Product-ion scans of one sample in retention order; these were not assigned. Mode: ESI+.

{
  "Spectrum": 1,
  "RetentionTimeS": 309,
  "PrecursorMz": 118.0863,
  "mz": [118.0343, 118.0871, 118.4168],
  "intensity": [198, 999, 87]
}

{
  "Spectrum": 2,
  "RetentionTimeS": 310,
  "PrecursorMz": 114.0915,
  "mz": [113.0578, 114.0913],
  "intensity": [107, 999]
}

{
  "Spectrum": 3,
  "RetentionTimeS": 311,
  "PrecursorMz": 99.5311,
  "mz": [79.0166, 88.0190, 88.0339, 96.0110, 97.0246],
  "intensity": [381, 999, 520, 437, 479]
}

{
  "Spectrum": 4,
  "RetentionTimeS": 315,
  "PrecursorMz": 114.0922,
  "mz": [111.0502, 114.0913],
  "intensity": [255, 999]
}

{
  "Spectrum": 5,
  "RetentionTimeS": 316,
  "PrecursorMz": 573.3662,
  "mz": [106.9966, 161.0937, 167.0700, 227.1274, 228.1348, 245.1391, 275.1328, 377.2762, 378.2035, 411.7381],
  "intensity": [345, 324, 345, 999, 489, 577, 371, 324, 376, 345]
}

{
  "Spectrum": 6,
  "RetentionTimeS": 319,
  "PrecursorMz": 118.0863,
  "mz": [77.0429, 118.0872],
  "intensity": [247, 999]
}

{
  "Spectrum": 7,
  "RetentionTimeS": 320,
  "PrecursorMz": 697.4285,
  "mz": [155.1423, 211.9658, 217.0464, 305.1860, 435.4293, 437.1816, 438.2130, 520.2935, 635.1617, 697.4229],
  "intensity": [496, 427, 413, 523, 489, 675, 510, 434, 427, 999]
}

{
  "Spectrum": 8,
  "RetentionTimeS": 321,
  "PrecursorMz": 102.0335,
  "mz": [78.9460, 79.0184, 88.0234, 88.0452],
  "intensity": [397, 435, 999, 206]
}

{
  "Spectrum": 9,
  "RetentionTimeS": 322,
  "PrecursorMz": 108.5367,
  "mz": [88.9015, 91.0265, 98.0160, 99.8887, 100.0298],
  "intensity": [472, 694, 999, 83, 666]
}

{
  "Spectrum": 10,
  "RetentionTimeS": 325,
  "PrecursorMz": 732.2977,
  "mz": [145.0222, 177.0547, 177.0860, 178.0587, 203.1197, 227.1151, 328.1672, 390.2008, 469.3546, 715.4195],
  "intensity": [199, 999, 141, 154, 146, 164, 194, 144, 151, 207]
}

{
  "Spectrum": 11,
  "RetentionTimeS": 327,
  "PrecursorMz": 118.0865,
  "mz": [99.0105, 118.0869],
  "intensity": [270, 999]
}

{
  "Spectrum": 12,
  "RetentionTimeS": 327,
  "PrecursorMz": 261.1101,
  "mz": [123.1115, 176.9557, 185.0943, 189.0421, 227.1661, 242.1590, 242.9051, 255.9108, 261.1105],
  "intensity": [423, 81, 378, 297, 297, 450, 522, 153, 999]
}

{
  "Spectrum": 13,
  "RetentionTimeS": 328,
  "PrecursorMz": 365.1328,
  "mz": [121.0971, 149.0258, 153.1307, 223.1569, 240.1307, 257.1422, 275.1530, 293.1635, 361.1199, 365.1287],
  "intensity": [239, 274, 308, 256, 226, 356, 469, 608, 217, 999]
}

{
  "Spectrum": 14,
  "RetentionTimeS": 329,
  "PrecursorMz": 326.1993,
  "mz": [144.0333, 179.1125, 183.1749, 183.2027, 184.1770, 261.1944, 264.1617, 291.1946, 308.2006, 326.2034],
  "intensity": [463, 298, 999, 354, 238, 242, 246, 274, 246, 387]
}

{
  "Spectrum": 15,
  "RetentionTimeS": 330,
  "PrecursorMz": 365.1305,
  "mz": [151.0956, 223.1628, 237.2192, 240.1399, 275.1490, 276.2219, 289.1493, 293.1545, 359.4331, 365.1318],
  "intensity": [418, 407, 552, 401, 999, 470, 378, 360, 552, 947]
}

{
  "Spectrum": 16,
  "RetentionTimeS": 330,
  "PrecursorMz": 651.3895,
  "mz": [183.1786, 190.1259, 259.8371, 273.1808, 326.2015, 327.2101, 328.2099, 455.2411, 491.1307, 603.0325],
  "intensity": [170, 102, 94, 102, 999, 149, 158, 108, 123, 103]
}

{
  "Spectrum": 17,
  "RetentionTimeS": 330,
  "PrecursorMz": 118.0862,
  "mz": [100.0735, 118.0873],
  "intensity": [118, 999]
}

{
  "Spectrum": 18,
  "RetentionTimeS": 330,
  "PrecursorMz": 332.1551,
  "mz": [125.0978, 148.9872, 149.0590, 149.9927, 150.9841, 166.9980, 268.2745, 277.2120, 297.1831, 315.1282],
  "intensity": [95, 999, 418, 81, 107, 212, 81, 104, 100, 84]
}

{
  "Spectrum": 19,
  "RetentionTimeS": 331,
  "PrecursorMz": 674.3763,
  "mz": [148.9883, 167.0031, 257.1460, 331.1557, 332.1528, 353.1358, 365.1324, 473.1232, 491.1295, 655.2834],
  "intensity": [354, 130, 151, 999, 222, 605, 374, 120, 114, 124]
}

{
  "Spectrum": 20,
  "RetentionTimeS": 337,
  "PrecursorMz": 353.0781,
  "mz": [97.0266, 227.1959, 244.1490, 301.2189, 311.1357, 311.2023, 336.2237, 351.1225, 351.2194, 353.0798],
  "intensity": [460, 309, 412, 468, 516, 349, 341, 254, 420, 999]
}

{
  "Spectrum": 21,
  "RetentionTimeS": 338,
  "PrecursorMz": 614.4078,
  "mz": [189.1185, 221.2159, 252.2724, 263.1288, 282.2808, 283.2783, 300.2869, 301.2918, 316.9800, 337.1043],
  "intensity": [254, 221, 355, 270, 999, 277, 579, 290, 231, 339]
}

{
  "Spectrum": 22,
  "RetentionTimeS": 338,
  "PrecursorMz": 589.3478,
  "mz": [183.1358, 189.1212, 190.9601, 250.9327, 286.1889, 289.1386, 289.1718, 513.5134, 528.0254, 587.3629],
  "intensity": [398, 502, 466, 398, 478, 999, 460, 441, 405, 545]
}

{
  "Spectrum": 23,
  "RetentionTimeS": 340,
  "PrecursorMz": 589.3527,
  "mz": [121.1166, 169.1240, 289.1421, 298.0563, 322.2737, 323.2727, 337.0952, 345.1727, 455.1858, 587.3964],
  "intensity": [236, 291, 999, 236, 375, 236, 249, 236, 240, 245]
}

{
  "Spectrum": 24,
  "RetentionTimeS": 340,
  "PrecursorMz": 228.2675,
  "mz": [90.9790, 95.0918, 97.0950, 111.0795, 175.1487, 191.1771, 205.0791, 211.0952, 228.2692],
  "intensity": [198, 234, 193, 276, 375, 213, 333, 338, 999]
}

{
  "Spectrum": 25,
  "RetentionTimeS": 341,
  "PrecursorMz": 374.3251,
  "mz": [135.0792, 149.0640, 175.1461, 239.1704, 255.2307, 256.2351, 257.7105, 277.1841, 295.2283, 297.0003],
  "intensity": [184, 166, 175, 155, 999, 251, 161, 199, 152, 199]
}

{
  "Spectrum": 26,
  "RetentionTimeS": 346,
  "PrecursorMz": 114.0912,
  "mz": [107.6164, 114.0912],
  "intensity": [210, 999]
}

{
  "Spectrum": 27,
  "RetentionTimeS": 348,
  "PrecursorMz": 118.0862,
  "mz": [82.0115, 118.0861],
  "intensity": [131, 999]
}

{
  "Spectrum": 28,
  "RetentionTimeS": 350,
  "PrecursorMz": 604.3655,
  "mz": [123.0894, 227.1332, 304.8631, 355.1910, 401.2338, 418.2868, 493.2481, 533.3795, 569.3512, 602.3716],
  "intensity": [999, 822, 984, 925, 808, 881, 822, 822, 822, 881]
}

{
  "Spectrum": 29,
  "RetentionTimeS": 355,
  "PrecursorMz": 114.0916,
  "mz": [82.5380, 114.0904],
  "intensity": [211, 999]
}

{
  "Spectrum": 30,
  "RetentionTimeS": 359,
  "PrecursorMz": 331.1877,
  "mz": [127.1092, 135.1232, 149.0592, 149.1034, 163.0780, 253.2130, 267.2402, 320.6682, 329.2145, 331.1916],
  "intensity": [391, 319, 728, 355, 331, 518, 415, 391, 470, 999]
}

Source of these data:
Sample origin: Homo sapiens
Instrument: maXis
Material: skin swab, Foot
Time: week 9
Clinical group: healthy
Method: C18 positive ESI, maXis Q-TOF
Treatment: personal products resumed
Data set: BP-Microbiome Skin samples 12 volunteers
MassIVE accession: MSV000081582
